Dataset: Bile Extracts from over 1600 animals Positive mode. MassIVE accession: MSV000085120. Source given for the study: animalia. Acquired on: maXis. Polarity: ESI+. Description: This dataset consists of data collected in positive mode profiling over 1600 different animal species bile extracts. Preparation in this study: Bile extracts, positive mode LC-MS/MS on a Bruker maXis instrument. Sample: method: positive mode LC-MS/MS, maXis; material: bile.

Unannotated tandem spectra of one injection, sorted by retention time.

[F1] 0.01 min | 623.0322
125.9918 (3); 269.9358 (5); 274.9301 (4); 287.9442 (4); 289.9412 (9); 290.9271 (5); 291.9407 (5); 292.9233 (4);
311.9444 (4); 329.9570 (4); 331.9543 (15); 333.9494 (4); 351.9577 (9); 352.9428 (3); 353.9549 (7); 373.9622 (5);
391.9738 (5); 393.9702 (22); 395.9677 (5); 413.9757 (16); 415.9724 (14); 455.9871 (20); 457.9826 (7); 475.9928 (23);
477.9911 (43); 478.9873 (5); 540.0064 (100); 541.0093 (11); 558.0171 (34); 559.0203 (4); 623.0320 (97)

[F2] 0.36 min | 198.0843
95.0629 (3); 96.0451 (4); 96.1110 (3); 102.0591 (4); 107.0529 (3); 110.0384 (7); 110.0763 (7); 113.0209 (4);
114.0596 (8); 119.0348 (5); 120.0421 (6); 122.0784 (5); 135.0928 (3); 136.0756 (4); 137.0453 (100); 138.0245 (4);
138.0505 (8); 138.0818 (3); 139.0720 (6); 140.0267 (4); 140.0754 (3); 149.1074 (3); 151.0845 (6); 151.1154 (7);
152.0727 (11); 153.0658 (5); 154.0486 (3); 155.0803 (10); 155.1227 (6); 157.0271 (5); 179.0862 (5); 179.1195 (9);
181.0984 (6); 182.1288 (23); 198.0820 (7)

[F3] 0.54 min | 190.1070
95.0451 (52); 98.9552 (38); 99.0136 (34); 112.0699 (32); 113.0200 (43); 128.1605 (30); 129.0478 (45); 130.0519 (49);
130.1015 (33); 142.0872 (74); 144.1020 (100); 147.0416 (42); 149.0647 (43); 162.0598 (72); 163.0494 (29); 170.0558 (32);
171.0489 (30); 174.0601 (40); 175.0639 (30); 183.1428 (30); 188.1569 (29)

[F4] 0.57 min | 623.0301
125.9899 (8); 168.0035 (5); 204.9781 (6); 247.9339 (4); 248.9805 (4); 266.9294 (5); 269.9393 (6); 287.9449 (5);
289.9446 (7); 290.9298 (8); 291.9442 (7); 292.9257 (4); 329.9531 (5); 331.9531 (16); 333.9487 (4); 351.9571 (7);
353.9572 (8); 373.9672 (5); 393.9682 (27); 395.9702 (6); 411.9807 (4); 413.9753 (19); 414.9696 (4); 415.9744 (18);
455.9880 (21); 457.9887 (9); 475.9904 (25); 477.9897 (41); 478.9925 (6); 539.8457 (4); 540.0046 (100); 541.0140 (11);
557.9190 (4); 558.0172 (36); 559.0272 (4); 623.0302 (99)

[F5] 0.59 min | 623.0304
204.9713 (7); 245.9420 (3); 248.9093 (4); 269.9319 (5); 274.9329 (4); 287.9419 (5); 289.9425 (8); 290.9298 (4);
309.9517 (5); 329.9529 (3); 331.9537 (13); 333.9529 (7); 349.9632 (5); 351.9619 (12); 352.9431 (6); 353.9431 (5);
371.9659 (4); 373.9613 (7); 393.9666 (18); 395.9710 (5); 413.9764 (13); 414.9582 (4); 415.9714 (16); 416.9510 (4);
455.9914 (19); 457.9921 (5); 475.9935 (21); 477.9174 (5); 477.9885 (39); 478.9931 (9); 539.8940 (5); 540.0051 (100);
541.0128 (12); 558.0192 (27); 559.0148 (4); 623.0318 (94)

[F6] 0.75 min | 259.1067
104.1094 (2); 125.0015 (4); 128.0500 (3); 146.0633 (3); 156.0392 (2); 156.0802 (48); 157.0832 (5); 160.0776 (3);
184.0752 (100); 185.0786 (14)

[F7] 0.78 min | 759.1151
104.0572 (3); 121.0659 (52); 122.0703 (10); 138.0913 (14); 140.0467 (5); 140.0819 (56); 141.0785 (5); 147.1108 (3);
168.0598 (4); 189.0930 (3); 191.8729 (3); 238.0550 (6); 258.1098 (5); 268.1162 (3); 269.1150 (3); 280.0899 (3);
280.1224 (3); 284.1307 (3); 286.1368 (4); 299.0598 (5); 300.1396 (3); 326.0744 (3); 342.1646 (4); 351.1119 (3);
358.1357 (3); 413.9406 (3); 433.1010 (4); 477.9680 (3); 540.0067 (10); 570.2285 (3); 621.8435 (5); 621.8840 (5);
622.0266 (100); 622.9700 (5); 623.0379 (18); 624.0270 (7)

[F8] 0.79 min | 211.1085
99.0608 (8); 106.0713 (13); 107.0279 (12); 107.0488 (100); 108.0542 (9); 109.0593 (6); 111.0273 (6); 112.0667 (7);
113.0957 (6); 114.0614 (10); 121.0646 (9); 122.0851 (7); 124.0901 (8); 132.0831 (6); 134.0605 (13); 135.0888 (25);
136.0794 (7); 137.1055 (8); 138.1104 (5); 147.0518 (6); 147.0931 (6); 148.0979 (8); 149.1103 (17); 150.1113 (25);
151.0838 (8); 152.0503 (5); 154.0774 (10); 160.0666 (6); 163.0891 (8); 164.1057 (6); 177.1037 (20); 191.1208 (7);
195.1115 (6); 209.1302 (16); 211.1112 (23)

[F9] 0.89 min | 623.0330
125.9883 (4); 204.9706 (4); 245.9355 (5); 269.9349 (3); 274.9333 (3); 287.9487 (5); 289.9444 (5); 290.9279 (5);
291.9388 (5); 309.9442 (3); 329.9573 (4); 331.9467 (10); 333.9490 (5); 351.9615 (9); 352.9364 (3); 353.9535 (6);
373.9606 (5); 393.9693 (21); 395.9608 (6); 413.9731 (15); 415.9706 (15); 416.9558 (4); 455.9839 (21); 457.9867 (7);
475.9944 (23); 477.9875 (34); 478.9741 (5); 540.0060 (100); 541.0092 (10); 558.0173 (36); 559.0268 (4); 623.0326 (81)

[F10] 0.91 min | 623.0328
125.9920 (4); 204.9732 (4); 247.9284 (4); 248.9767 (4); 269.9387 (5); 287.9443 (4); 289.9424 (9); 290.9282 (6);
291.9402 (5); 292.9247 (4); 311.9468 (4); 329.9552 (4); 331.9528 (13); 333.9494 (5); 351.9577 (12); 352.9437 (3);
353.9507 (5); 373.9630 (5); 393.9700 (24); 395.9548 (4); 411.9852 (3); 413.9760 (16); 415.9694 (14); 416.9584 (4);
455.9908 (23); 457.9796 (6); 475.9929 (28); 476.9943 (4); 477.9894 (43); 478.9847 (6); 493.9973 (3); 540.0055 (100);
541.0115 (16); 558.0178 (35); 559.0167 (5); 623.0327 (95)

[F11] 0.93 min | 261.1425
102.0300 (3); 114.0628 (4); 115.0497 (2); 127.0772 (2); 128.0388 (3); 135.0686 (3); 137.0635 (3); 138.0500 (2);
139.0531 (2); 140.0766 (4); 142.0533 (4); 146.0551 (6); 147.0914 (2); 151.9965 (3); 152.0372 (2); 152.0731 (3);
156.0807 (46); 157.0845 (15); 160.0755 (4); 164.1207 (2); 165.1123 (3); 166.0325 (3); 171.0920 (3); 174.0537 (3);
184.0761 (100); 185.0281 (2); 185.0783 (23); 189.1046 (2); 199.1078 (3); 203.1181 (2); 204.1043 (3); 215.1253 (2);
217.1327 (3); 228.1304 (8); 245.1156 (2); 259.1274 (2)

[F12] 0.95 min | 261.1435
109.0261 (2); 114.0537 (3); 120.0789 (5); 129.1017 (3); 132.1058 (3); 136.0421 (4); 141.0571 (4); 142.0471 (4);
143.0741 (3); 145.1018 (4); 146.0613 (8); 151.9832 (3); 154.0654 (4); 156.0816 (52); 157.0837 (13); 160.0725 (4);
167.0202 (3); 168.0204 (4); 170.0613 (3); 175.0831 (3); 178.0895 (3); 181.1237 (4); 184.0753 (100); 185.0799 (30);
186.0792 (4); 188.1113 (3); 198.1307 (3); 199.1153 (3); 210.1209 (3); 224.0744 (3); 226.0857 (2); 228.1309 (10);
229.1425 (3); 237.0253 (3); 259.1025 (5); 259.1538 (3)

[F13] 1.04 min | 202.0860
96.0864 (5); 98.0695 (4); 100.0434 (5); 107.0539 (4); 110.0724 (4); 112.0732 (4); 112.1123 (4); 114.0675 (17);
114.0921 (18); 116.0627 (7); 128.0535 (9); 130.0866 (5); 142.0776 (8); 143.0716 (10); 146.0563 (10); 156.0818 (100);
157.0671 (5); 157.0946 (4); 158.0895 (4); 177.9513 (4); 178.9809 (4); 184.0771 (45); 185.0742 (9); 186.0775 (4)

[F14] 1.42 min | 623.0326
204.9767 (4); 289.9420 (6); 290.9264 (5); 331.9533 (10); 351.9603 (9); 353.9572 (5); 371.9647 (4); 373.9592 (4);
393.9714 (28); 395.9627 (4); 413.9763 (16); 415.9731 (12); 455.9861 (19); 457.9827 (6); 475.9930 (23); 477.9895 (41);
478.9882 (6); 540.0048 (100); 541.0093 (11); 558.0160 (34); 623.0331 (100)

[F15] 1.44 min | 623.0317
125.9899 (3); 269.9356 (4); 287.9466 (6); 289.9420 (8); 329.9624 (4); 331.9532 (13); 333.9508 (4); 349.9659 (4);
351.9587 (10); 353.9528 (6); 373.9617 (5); 393.9695 (23); 395.9657 (5); 413.9745 (17); 415.9728 (14); 416.9647 (4);
455.9850 (23); 457.9844 (7); 475.9949 (28); 476.9965 (4); 477.9893 (40); 478.9757 (5); 540.0057 (100); 541.0100 (11);
558.0187 (29); 559.0126 (3); 602.0226 (4); 623.0324 (98)

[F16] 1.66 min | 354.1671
105.0343 (92); 106.0378 (6); 129.0660 (2); 129.1025 (44); 132.1012 (100); 133.1045 (10); 134.0579 (2); 149.1065 (2);
151.0929 (5); 153.0748 (2); 157.0652 (2); 157.0950 (4); 167.0898 (2); 175.1078 (14); 176.1191 (3); 177.1007 (2);
180.0332 (3); 180.0639 (15); 185.0456 (2); 186.0857 (2); 194.0793 (2); 200.0388 (2); 208.0614 (3); 210.0813 (2);
219.0812 (2); 271.1023 (3)

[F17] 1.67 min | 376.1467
100.0805 (3); 105.0368 (8); 120.0443 (3); 128.1010 (3); 129.0650 (3); 132.0998 (3); 136.0770 (3); 145.0601 (4);
154.0439 (5); 154.0837 (52); 155.0858 (5); 156.0762 (3); 162.0646 (3); 165.0890 (3); 172.0969 (3); 177.0864 (3);
180.0371 (3); 180.0612 (3); 181.0691 (5); 181.1327 (3); 196.0926 (3); 197.0502 (7); 197.0892 (100); 197.1286 (13);
198.0802 (4); 198.0962 (10); 198.1327 (5); 199.0127 (3); 201.1225 (4); 202.0476 (16); 207.0806 (3); 210.0987 (3);
230.0786 (3); 254.1138 (3); 267.1449 (3); 272.1248 (3)

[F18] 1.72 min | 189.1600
102.0457 (3); 116.0490 (15); 118.0602 (3); 130.0854 (8); 134.0571 (2); 144.0197 (3); 144.0426 (21); 144.1070 (2);
144.1385 (3); 145.0549 (2); 146.0506 (2); 161.9964 (4); 162.0545 (100); 163.0561 (13); 170.0448 (2)

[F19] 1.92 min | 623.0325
125.9909 (5); 245.9366 (4); 248.9794 (4); 269.9341 (4); 287.9477 (4); 289.9429 (8); 290.9280 (4); 291.9370 (6);
329.9539 (4); 331.9522 (13); 351.9587 (10); 352.9431 (4); 353.9540 (5); 354.9422 (4); 373.9620 (4); 393.9717 (25);
413.9766 (13); 415.9740 (14); 455.9870 (21); 457.9755 (7); 475.9940 (23); 477.9883 (36); 478.9862 (5); 540.0057 (100);
541.0067 (13); 558.0187 (33); 559.0165 (4); 623.0320 (93)

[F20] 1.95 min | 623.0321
125.9887 (4); 247.9338 (3); 287.9440 (5); 289.9440 (8); 290.9282 (5); 291.9361 (5); 292.9236 (4); 311.9486 (4);
329.9579 (4); 331.9535 (15); 333.9474 (6); 349.9628 (4); 351.9597 (11); 353.9594 (5); 373.9646 (6); 393.9703 (23);
395.9685 (4); 411.9834 (3); 413.9753 (13); 414.9671 (3); 415.9716 (16); 455.9853 (22); 457.9823 (8); 475.9951 (24);
476.9995 (3); 477.9906 (41); 478.9869 (4); 540.0041 (100); 541.0096 (12); 558.0166 (37); 559.0090 (4); 623.0323 (94)

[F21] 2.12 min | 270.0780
97.0815 (4); 107.0404 (4); 113.0384 (4); 120.0814 (6); 127.0393 (9); 131.0464 (5); 132.0549 (10); 135.0240 (34);
137.0435 (7); 138.0132 (13); 139.0387 (4); 140.0806 (8); 149.0417 (4); 150.0249 (4); 152.0289 (5); 153.0350 (8);
153.9787 (4); 154.0374 (5); 155.0388 (4); 158.0866 (5); 161.0676 (4); 167.0522 (18); 172.0836 (4); 175.0435 (4);
177.0348 (11); 180.0227 (78); 181.0260 (13); 182.0160 (7); 191.1080 (7); 195.0489 (100); 196.0509 (12); 197.0293 (4);
203.9942 (4); 213.0470 (5); 236.0986 (4); 253.1674 (4)

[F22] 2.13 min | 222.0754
105.0368 (7); 106.0698 (6); 118.0701 (6); 119.0483 (100); 120.0337 (7); 120.0503 (18); 121.0669 (9); 135.0929 (9);
147.0466 (91); 148.0334 (6); 148.0553 (8); 149.0226 (8)

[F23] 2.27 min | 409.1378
104.1071 (6); 107.0852 (4); 112.0797 (4); 114.0547 (6); 114.0915 (3); 136.0661 (5); 142.0489 (4); 144.0736 (3);
149.0112 (5); 155.1015 (3); 156.0809 (3); 166.0714 (23); 167.0830 (4); 170.0347 (4); 170.0987 (4); 171.0760 (4);
172.0803 (3); 174.0814 (4); 181.1057 (4); 184.0753 (3); 198.0786 (3); 210.0814 (3); 213.0650 (4); 215.1371 (3);
216.0249 (7); 216.0635 (100); 217.0699 (12); 218.0425 (3); 218.0932 (13); 221.0409 (3); 244.0668 (4); 263.0875 (3);
282.1161 (4); 330.1367 (3); 392.1857 (3); 407.1682 (4)

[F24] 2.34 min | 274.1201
105.0727 (20); 110.0688 (11); 120.0812 (18); 126.0207 (8); 130.0588 (7); 131.0478 (6); 134.0739 (8); 139.0592 (7);
151.0848 (6); 158.0615 (7); 158.0976 (7); 159.0903 (9); 164.1120 (7); 169.0643 (6); 169.0839 (9); 171.0907 (14);
184.0595 (7); 184.0777 (9); 185.1098 (10); 186.0968 (12); 187.0578 (8); 187.0854 (23); 197.0331 (6); 197.0746 (11);
198.0696 (7); 200.1328 (8); 203.0856 (7); 211.0780 (6); 213.1046 (6); 215.0807 (100); 216.0850 (17); 217.0779 (6);
224.1442 (7); 231.1465 (6); 242.1558 (9); 259.1463 (8)

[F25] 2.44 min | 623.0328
125.9907 (3); 247.9341 (4); 269.9385 (6); 287.9452 (5); 289.9395 (8); 290.9241 (6); 291.9391 (3); 292.9278 (4);
311.9421 (4); 329.9563 (5); 331.9539 (15); 333.9490 (5); 351.9618 (10); 352.9428 (4); 353.9534 (7); 373.9628 (4);
391.9747 (4); 393.9698 (23); 395.9649 (6); 413.9758 (15); 414.9568 (3); 415.9732 (14); 416.9597 (3); 455.9877 (21);
457.9810 (7); 475.9939 (26); 477.9888 (35); 478.9912 (5); 494.0053 (3); 540.0064 (100); 541.0084 (13); 558.0156 (34);
559.0232 (4); 623.0317 (87)

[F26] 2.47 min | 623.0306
125.9927 (5); 287.9467 (4); 289.9439 (8); 290.9249 (5); 292.9196 (4); 331.9513 (12); 333.9521 (4); 349.9642 (4);
351.9610 (8); 353.9568 (4); 373.9674 (5); 393.9713 (19); 395.9696 (5); 411.9818 (4); 413.9783 (14); 415.9696 (14);
416.9554 (4); 455.9868 (19); 457.9827 (7); 475.9947 (21); 477.9911 (42); 478.9812 (4); 539.8772 (4); 540.0063 (100);
541.0046 (14); 558.0148 (33); 559.0214 (5); 623.0338 (95)

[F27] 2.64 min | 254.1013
95.0528 (23); 105.0291 (20); 105.0663 (32); 113.0340 (35); 118.0536 (18); 122.0564 (16); 125.0703 (37); 140.0765 (25);
144.0982 (19); 150.0601 (28); 151.0869 (28); 153.0668 (22); 154.0815 (31); 158.1124 (20); 163.0533 (18); 164.1120 (21);
166.0594 (23); 167.7981 (20); 168.0357 (17); 168.0628 (19); 179.1170 (27); 180.0727 (19); 187.1559 (19); 193.0900 (46);
195.0753 (21); 196.0495 (16); 206.0432 (17); 208.1089 (100); 210.0979 (28); 210.1326 (26); 211.0429 (22); 236.0584 (19);
237.0955 (21); 241.1046 (30); 242.1261 (17)

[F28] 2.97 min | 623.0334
204.9716 (4); 245.9381 (4); 287.9482 (4); 289.9430 (9); 290.9266 (5); 292.9216 (4); 311.9445 (4); 331.9560 (12);
333.9497 (5); 351.9572 (8); 353.9529 (4); 373.9655 (4); 393.9670 (22); 413.9749 (17); 415.9709 (11); 455.9875 (15);
457.9832 (6); 475.9901 (19); 477.9911 (39); 478.9913 (5); 540.0067 (97); 541.0118 (11); 558.0181 (30); 559.0225 (5);
623.0324 (100)

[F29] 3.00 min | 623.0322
248.9824 (3); 287.9528 (6); 289.9403 (5); 290.9202 (4); 291.9383 (4); 311.9458 (3); 329.9557 (4); 331.9517 (10);
333.9489 (5); 351.9515 (7); 352.9455 (3); 353.9537 (4); 373.9624 (5); 391.9770 (4); 393.9679 (22); 395.9649 (4);
413.9750 (14); 414.9722 (3); 415.9712 (13); 455.9853 (19); 456.9834 (3); 457.9817 (7); 475.9930 (22); 476.9961 (3);
477.9871 (38); 478.9796 (5); 540.0063 (100); 541.0088 (11); 558.0188 (31); 559.0240 (5); 623.0326 (89)

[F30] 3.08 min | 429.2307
104.1100 (20); 115.0851 (17); 116.0667 (9); 129.0912 (7); 142.0910 (8); 143.0823 (12); 144.1023 (12); 146.0412 (7);
146.0610 (8); 175.0908 (7); 177.0852 (9); 180.0669 (9); 181.1375 (10); 183.0748 (9); 184.0751 (100); 185.0714 (11);
185.1612 (11); 187.0728 (10); 197.1295 (8); 201.1176 (10); 207.0395 (8); 207.1201 (8); 208.0823 (8); 209.1688 (10);
213.1269 (8); 214.1224 (11); 227.1249 (9); 231.0808 (10); 239.0963 (7); 256.1738 (7); 272.1594 (8); 275.1080 (7);
294.1043 (9); 318.0739 (8); 336.1434 (13); 348.2650 (7)
